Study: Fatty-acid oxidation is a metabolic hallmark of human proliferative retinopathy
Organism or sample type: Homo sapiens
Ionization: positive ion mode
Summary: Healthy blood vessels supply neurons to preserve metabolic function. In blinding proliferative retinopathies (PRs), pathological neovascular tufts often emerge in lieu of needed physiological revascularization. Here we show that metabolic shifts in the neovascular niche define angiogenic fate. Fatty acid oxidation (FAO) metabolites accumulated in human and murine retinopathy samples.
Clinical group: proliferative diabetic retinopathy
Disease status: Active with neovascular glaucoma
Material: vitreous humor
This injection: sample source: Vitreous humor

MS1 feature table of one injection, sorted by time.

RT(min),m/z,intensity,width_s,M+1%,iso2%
1.96,437.206,4.4e5,4,-,-
1.96,331.130,4.1e5,4,-,-
1.96,254.248,3.9e5,4,-,-
1.96,267.207,3.9e5,3,-,-
1.96,243.123,3.7e5,14,-,-
1.96,324.326,3.6e5,4,-,-
1.96,229.180,3.5e5,4,-,-
1.96,190.123,3.1e5,5,-,-
1.96,236.201,3.1e5,3,-,-
1.96,210.185,3.1e5,4,-,-
1.96,369.319,2.7e5,3,-,-
1.96,320.207,2.4e5,3,-,-
1.96,200.201,2.2e5,3,-,-
1.96,186.149,1.1e5,3,-,-
1.97,383.327,1.7e6,4,30,-
1.97,227.164,1.6e6,4,-,-
1.97,408.308,1.2e6,4,36,-
1.97,312.326,1.2e6,3,29,-
1.97,170.154,1.1e6,4,-,-
1.97,239.128,1.0e6,7,-,-
1.97,131.085,5.5e5,4,-,-
1.97,250.178,5.5e5,3,-,-
1.97,673.660,4.7e5,4,60,-
1.97,450.269,3.6e5,6,-,-
1.97,273.133,3.6e5,4,-,-
1.97,196.170,3.4e5,4,-,-
1.97,227.177,3.1e5,3,-,-
1.97,268.227,2.6e5,4,-,-
1.97,252.144,2.5e5,3,-,-
1.97,266.173,2.5e5,3,-,-
1.97,72.044,1.9e5,4,-,-
1.97,362.303,1.8e5,3,-,-
1.98,242.175,7.0e5,4,-,-
1.98,266.211,6.6e5,3,-,-
1.98,431.384,5.4e5,4,23,-
1.98,247.227,4.7e5,4,-,-
1.98,221.175,2.4e5,4,-,-
1.98,508.312,2.2e5,5,-,-
1.98,340.321,2.2e5,5,-,-
1.99,217.107,1.2e6,56,-,-
1.99,381.217,3.6e5,5,-,-
1.99,238.216,3.5e5,4,-,-
1.99,332.207,3.3e5,7,-,-
1.99,153.127,3.3e5,19,-,-
1.99,126.091,2.4e5,3,-,-
1.99,206.154,2.4e5,3,-,-
1.99,315.180,2.0e5,6,-,-
1.99,186.185,1.5e5,5,-,-
1.99,94.065,1.4e5,3,-,-
1.99,355.295,1.3e5,2,-,-
1.99,401.337,6.8e5,3,-,-
1.99,279.019,6.8e5,4,-,-
1.99,216.159,4.4e5,3,-,-
1.99,329.157,2.7e5,3,-,-
1.99,234.134,2.6e5,6,-,-
1.99,86.060,1.2e5,7,-,-
1.99,569.230,1.1e5,4,-,-
1.99,240.196,1.1e5,5,-,-
2.00,192.138,1.4e6,3,13,-
2.00,399.322,1.1e6,4,20,-
2.00,390.313,1.8e5,3,-,-
2.00,352.233,1.6e5,3,-,-
2.00,262.180,1.4e5,2,-,-
2.00,295.014,1.4e5,2,-,-
2.00,300.202,1.3e5,5,-,-
2.01,336.202,9.9e5,5,-,-
2.01,292.175,3.0e5,7,-,-
2.01,341.157,2.6e5,4,-,-
2.01,333.300,2.5e5,3,-,-
2.01,347.315,2.5e5,3,-,-
2.01,350.326,1.7e5,3,-,-
2.02,212.201,9.9e5,4,14,-
2.02,376.319,9.1e5,3,-,-
2.02,97.101,8.2e5,5,-,-
2.02,80.049,6.4e5,4,-,-
2.02,395.363,5.6e5,3,37,-
2.02,374.303,4.4e5,2,-,-
2.02,453.188,4.0e5,5,-,-
2.02,101.096,3.7e5,4,-,-
2.02,229.120,2.8e5,2,-,-
2.02,208.191,2.5e5,3,-,-
2.02,82.065,2.4e5,3,-,-
2.02,353.157,2.4e5,4,-,-
2.02,364.233,1.8e5,3,-,-
2.02,337.310,1.4e5,2,-,-
2.02,259.118,1.2e5,2,-,-
2.03,228.232,8.8e5,5,-,-
2.03,149.060,7.3e5,4,-,-
2.03,348.201,7.3e5,3,-,-
2.03,319.284,6.4e5,2,-,-
2.03,118.086,5.3e5,3,-,-
2.03,287.110,3.6e5,2,-,-
2.03,331.175,3.2e5,4,-,-
2.03,171.138,2.4e5,4,-,-
2.03,565.567,2.4e5,2,-,-
2.03,451.164,2.2e5,3,-,-
2.03,293.138,2.0e5,3,-,-
2.03,288.180,1.6e5,3,-,-
2.04,152.107,1.7e6,3,-,-
2.04,255.123,8.1e5,3,-,-
2.04,448.233,7.6e5,4,-,-
2.04,312.253,4.4e5,4,-,-
2.04,313.164,3.2e5,4,-,-
2.04,271.154,3.0e5,7,-,-
2.04,357.190,1.9e5,4,-,-
2.05,171.101,1.6e6,4,-,-
2.05,227.128,1.4e6,4,-,-
2.05,345.275,1.2e6,3,-,-
2.05,123.117,1.1e6,4,-,-
2.05,326.305,1.1e6,3,-,-
2.05,81.070,9.7e5,4,-,-
2.05,304.175,9.3e5,3,-,-
2.05,151.075,7.3e5,5,-,-
2.05,223.133,6.6e5,4,-,-
2.05,269.138,6.5e5,2,-,-
2.05,283.154,6.5e5,4,-,-
2.05,253.143,6.2e5,4,-,-
2.05,366.300,6.0e5,3,-,-
2.05,308.295,5.8e5,3,-,-
2.05,287.149,5.7e5,4,-,-
2.05,185.081,5.7e5,5,-,-
2.05,131.070,5.6e5,4,-,-
2.05,93.070,5.3e5,4,-,-
2.05,185.117,5.3e5,4,-,-
2.05,163.112,5.1e5,7,-,-
2.05,251.128,5.1e5,6,-,-
2.05,241.143,4.8e5,4,-,-
2.05,306.155,4.6e5,4,-,-
2.05,348.290,4.5e5,3,-,-
2.05,257.138,4.1e5,3,-,-
2.05,227.091,3.5e5,4,-,-
2.05,245.138,3.5e5,5,-,-
2.05,291.253,3.2e5,3,-,-
2.05,311.185,3.2e5,4,-,-
2.05,187.096,3.2e5,6,-,-
2.05,301.165,3.0e5,5,-,-
2.05,324.290,2.8e5,2,-,-
2.05,295.154,2.7e5,5,-,-
2.05,339.180,2.5e5,4,-,-
2.05,320.170,2.5e5,3,-,-
2.05,237.112,2.3e5,4,-,-
2.05,413.301,2.2e5,3,-,-
2.05,285.133,2.2e5,3,-,-
2.05,203.143,2.2e5,3,-,-
2.05,143.070,2.1e5,7,-,-
2.05,343.175,2.0e5,6,-,-
2.05,71.049,2.0e5,7,-,-
2.05,203.091,1.9e5,6,-,-
2.05,355.175,1.8e5,6,-,-
2.05,197.081,1.6e5,7,-,-
2.05,271.118,1.4e5,6,-,-
2.06,141.091,1.7e6,4,-,-
2.06,109.065,1.6e6,4,-,-
2.06,465.180,1.5e6,3,19,-
2.06,167.107,1.5e6,4,12,-
2.06,296.258,1.5e6,3,16,-
2.06,343.259,1.5e6,2,-,-
2.06,372.347,1.4e6,2,23,-
2.06,139.112,1.3e6,3,-,-
2.06,179.107,1.3e6,3,-,-
2.06,101.060,1.2e6,3,-,-
2.06,99.044,1.1e6,4,-,-
2.06,319.299,1.1e6,3,22,-
2.06,370.331,1.1e6,3,-,-
2.06,165.091,1.0e6,8,-,-
2.06,267.159,1.0e6,3,-,-
2.06,195.138,9.9e5,3,-,-
2.06,193.122,9.8e5,4,-,-
2.06,294.243,9.5e5,3,-,-
2.06,127.075,9.5e5,4,-,-
2.06,350.305,9.4e5,4,37,-
2.06,125.060,9.2e5,6,-,-
2.06,415.316,9.2e5,3,-,-
2.06,232.191,8.8e5,2,-,-
2.06,135.117,8.7e5,3,-,-
2.06,356.352,8.3e5,3,27,-
2.06,263.237,8.2e5,3,-,-
2.06,368.316,7.9e5,4,-,-
2.06,211.133,7.6e5,8,-,-
2.06,438.379,7.6e5,3,-,-
2.06,181.122,7.2e5,16,-,-
2.06,268.227,6.8e5,3,-,-
2.06,251.164,6.8e5,3,-,-
2.06,151.112,6.6e5,4,-,-
2.06,195.101,6.6e5,4,-,-
2.06,197.117,6.1e5,4,-,-
2.06,213.112,5.9e5,4,-,-
2.06,429.191,5.8e5,2,-,-
2.06,183.138,5.8e5,4,-,-
2.06,424.363,5.7e5,2,-,-
2.06,209.117,5.5e5,8,-,-
2.06,181.086,5.2e5,4,-,-
2.06,167.070,5.0e5,4,-,-
2.06,85.065,5.0e5,4,-,-
2.06,279.093,4.9e5,2,-,-
2.06,210.149,4.9e5,4,-,-
2.06,235.190,4.7e5,2,-,-
2.06,292.227,4.6e5,3,-,-
2.06,184.169,4.6e5,3,-,-
2.06,179.143,4.6e5,3,-,-
2.06,207.138,4.6e5,5,-,-
2.06,237.148,4.5e5,4,-,-
2.06,359.254,4.5e5,2,-,-
2.06,197.153,4.5e5,3,-,-
2.06,278.248,4.3e5,4,-,-
2.06,235.133,4.2e5,3,-,-
2.06,143.107,3.9e5,4,-,-
2.06,127.112,3.9e5,4,-,-
2.06,381.311,3.9e5,2,-,-
2.06,452.394,3.8e5,2,-,-
2.06,221.117,3.8e5,3,-,-
2.06,301.089,3.8e5,2,-,-
2.06,276.232,3.7e5,3,-,-
2.06,151.148,3.6e5,3,-,-
2.06,265.143,3.6e5,4,-,-
2.06,191.106,3.6e5,4,-,-
2.06,161.132,3.5e5,3,-,-
2.06,239.200,3.5e5,3,-,-
2.06,201.112,3.4e5,7,-,-
2.06,249.148,3.4e5,4,-,-
2.06,137.060,3.3e5,4,-,-
2.06,384.311,3.3e5,3,-,-
2.06,233.153,3.3e5,3,-,-
2.06,180.175,3.2e5,3,-,-
2.06,309.169,3.2e5,4,-,-
2.06,159.117,3.1e5,3,-,-
2.06,259.202,3.1e5,2,-,-
2.06,341.243,3.1e5,2,-,-
2.06,83.085,3.0e5,4,-,-
2.06,323.233,3.0e5,2,-,-
2.06,205.122,3.0e5,4,-,-
2.06,177.091,3.0e5,4,-,-
2.06,219.138,3.0e5,4,-,-
2.06,269.175,3.0e5,6,-,-
2.06,327.180,2.9e5,3,-,-
2.06,363.310,2.9e5,3,-,-
2.06,293.175,2.9e5,3,-,-
2.06,161.096,2.8e5,6,-,-
2.06,323.185,2.8e5,3,-,-
2.06,95.049,2.7e5,4,-,-
2.06,295.227,2.7e5,2,-,-
2.06,283.079,2.6e5,2,-,-
2.06,285.170,2.6e5,4,-,-
2.06,239.212,2.6e5,2,-,-
2.06,353.196,2.6e5,4,-,-
2.06,325.201,2.5e5,6,-,-
2.06,332.295,2.5e5,2,-,-
2.06,281.175,2.5e5,3,-,-
2.06,277.216,2.5e5,2,-,-
2.06,313.128,2.5e5,3,-,-
2.06,207.102,2.5e5,3,-,-
2.06,186.185,2.5e5,3,-,-
2.06,295.190,2.4e5,5,-,-
2.06,350.217,2.4e5,3,-,-
2.06,113.096,2.4e5,4,-,-
2.06,265.180,2.3e5,4,-,-
2.06,367.211,2.3e5,3,-,-
2.06,182.154,2.3e5,5,-,-
2.06,355.211,2.1e5,3,-,-
2.06,307.190,2.1e5,3,-,-
2.06,311.149,2.1e5,5,-,-
2.06,293.211,2.1e5,4,-,-
2.06,267.122,2.1e5,2,-,-
2.06,154.123,2.0e5,4,-,-
2.06,351.216,1.9e5,5,-,-
2.06,189.127,1.8e5,9,-,-
2.06,325.164,1.8e5,5,-,-
2.06,157.122,1.8e5,5,-,-
2.06,213.148,1.7e5,4,-,-
2.06,205.086,1.7e5,12,-,-
2.06,277.180,1.7e5,7,-,-
2.06,145.049,1.6e5,4,-,-
2.06,337.201,1.6e5,4,-,-
2.06,200.164,1.6e6,3,-,-
2.06,254.211,1.4e6,3,-,-
2.06,198.149,1.3e6,3,-,-
2.06,183.078,1.2e6,2,-,-
2.06,526.431,1.2e6,3,29,-
2.06,482.405,1.1e6,3,-,-
2.06,163.133,9.6e5,5,-,-
2.06,570.457,9.4e5,3,27,-
2.06,172.169,8.8e5,3,-,-
2.06,133.101,8.7e5,3,-,-
2.06,540.447,8.1e5,2,-,-
2.06,233.190,7.4e5,3,-,-
2.06,468.389,7.1e5,2,-,-
2.06,210.060,7.0e5,2,-,-
2.06,198.052,6.7e5,3,-,-
2.06,99.080,6.5e5,9,-,-
2.06,240.196,6.5e5,3,-,-
2.06,584.473,6.2e5,3,-,-
2.06,149.132,6.0e5,3,-,-
2.06,363.216,5.9e5,2,-,-
2.06,496.421,5.9e5,2,-,-
2.06,229.180,5.6e5,3,-,-
2.06,177.127,5.4e5,4,-,-
2.06,272.258,5.4e5,3,-,-
2.06,210.185,5.2e5,3,-,-
2.06,512.416,5.2e5,3,-,-
2.06,242.175,5.1e5,3,-,-
2.06,272.222,5.1e5,3,-,-
2.06,258.206,4.9e5,3,-,-
2.06,129.091,4.8e5,4,-,-
2.06,89.060,4.7e5,4,-,-
2.06,186.149,4.5e5,6,-,-
2.06,218.154,4.2e5,2,-,-
2.06,437.374,4.2e5,2,-,-
2.06,165.127,4.2e5,4,-,-
2.06,230.175,4.0e5,3,-,-
2.06,447.169,3.9e5,2,-,-
2.06,310.237,3.8e5,2,-,-
2.06,556.442,3.6e5,3,-,-
2.06,628.499,3.6e5,3,-,-
2.06,380.337,3.5e5,2,-,-
2.06,281.247,3.3e5,2,-,-
2.06,215.128,3.3e5,9,-,-
2.06,471.379,3.2e5,3,-,-
2.06,426.358,3.2e5,2,-,-
2.06,316.284,2.9e5,2,-,-
2.06,370.295,2.7e5,2,-,-
2.06,167.143,2.4e5,3,-,-
2.06,221.153,2.4e5,7,-,-
2.06,165.164,2.2e5,4,-,-
2.06,353.214,1.9e5,2,-,-
2.06,223.096,1.6e5,6,-,-
2.06,233.117,1.3e5,4,-,-
2.07,118.065,1.7e6,19,10,-
2.07,73.065,5.0e5,14,-,-
2.07,614.484,4.4e5,4,-,-
2.07,227.212,2.7e5,3,-,-
2.07,124.112,2.3e5,3,-,-
2.07,76.039,2.2e5,5,-,-
2.08,210.061,1.1e6,4,-,-
2.08,111.044,8.9e5,7,-,-
2.08,388.048,6.6e5,3,-,-
2.08,156.029,5.1e5,4,-,-
2.08,83.049,4.9e5,8,-,-
2.08,130.050,4.5e5,3,-,-
2.08,85.028,4.5e5,7,-,-
2.08,146.045,3.9e5,3,-,-
2.08,550.628,3.8e5,4,-,-
2.08,283.175,3.4e5,9,-,-
2.08,130.159,3.0e5,7,-,-
2.08,426.033,2.7e5,3,-,-
2.08,444.044,2.4e5,3,-,-
2.08,320.061,2.2e5,3,-,-
2.08,188.092,2.1e5,4,-,-
2.08,184.133,2.1e5,4,-,-
2.08,87.044,2.0e5,12,-,-
2.08,600.050,1.6e5,3,-,-
2.09,147.065,1.5e6,6,-,-
2.09,136.084,1.4e6,6,-,-
2.09,207.159,5.1e5,10,-,-
2.09,230.140,4.4e5,8,-,-
2.09,242.087,3.0e5,5,-,-
2.09,188.055,2.6e5,5,-,-
2.09,108.089,1.7e5,7,-,-
2.09,408.023,1.7e5,3,-,-
2.09,131.107,1.5e5,11,-,-
2.09,672.525,1.4e5,2,-,-
2.10,262.180,3.2e5,5,-,-
2.10,411.124,3.1e5,8,-,-
2.10,288.038,3.0e5,5,-,-
2.10,224.076,2.6e5,6,-,-
2.10,204.050,1.4e5,3,-,-
2.10,425.982,1.2e5,5,-,-
2.10,77.039,1.0e5,4,-,-
2.10,371.101,9.6e4,6,-,-
2.10,135.083,9.2e4,3,-,-
2.11,206.066,5.9e5,6,-,-
2.11,229.082,2.3e5,6,-,-
2.11,129.018,1.9e5,8,-,-
2.11,215.089,1.7e5,4,-,-
2.11,504.011,1.5e5,5,-,-
2.11,216.096,1.2e5,5,-,-
2.11,246.908,1.0e5,7,-,-
2.12,80.948,2.9e5,8,-,-
2.12,214.084,1.9e5,5,-,-
2.13,460.269,6.9e5,10,34,-
2.13,637.305,4.0e5,2,-,-
2.13,589.228,3.0e5,2,-,-
2.13,144.102,1.4e5,8,-,-
2.13,332.331,1.1e5,4,-,-
2.13,340.357,9.4e4,4,-,-
2.13,82.945,9.0e4,7,-,-
2.13,177.039,9.0e5,9,-,-
2.13,141.018,5.3e5,7,-,-
2.13,95.013,2.4e5,7,-,-
2.13,336.053,1.7e5,6,-,-
2.13,177.043,1.4e5,4,-,-
2.13,164.084,9.5e4,13,-,-
2.14,338.050,3.2e5,6,-,-
2.14,340.047,2.4e5,6,-,-
2.14,446.054,1.9e5,5,-,-
2.14,237.006,1.8e5,6,-,-
2.14,300.202,1.7e5,12,-,-
2.14,179.040,1.5e5,5,-,-
2.14,342.044,1.2e5,5,-,-
2.14,255.017,1.2e5,5,-,-
2.14,285.047,1.1e5,6,-,-
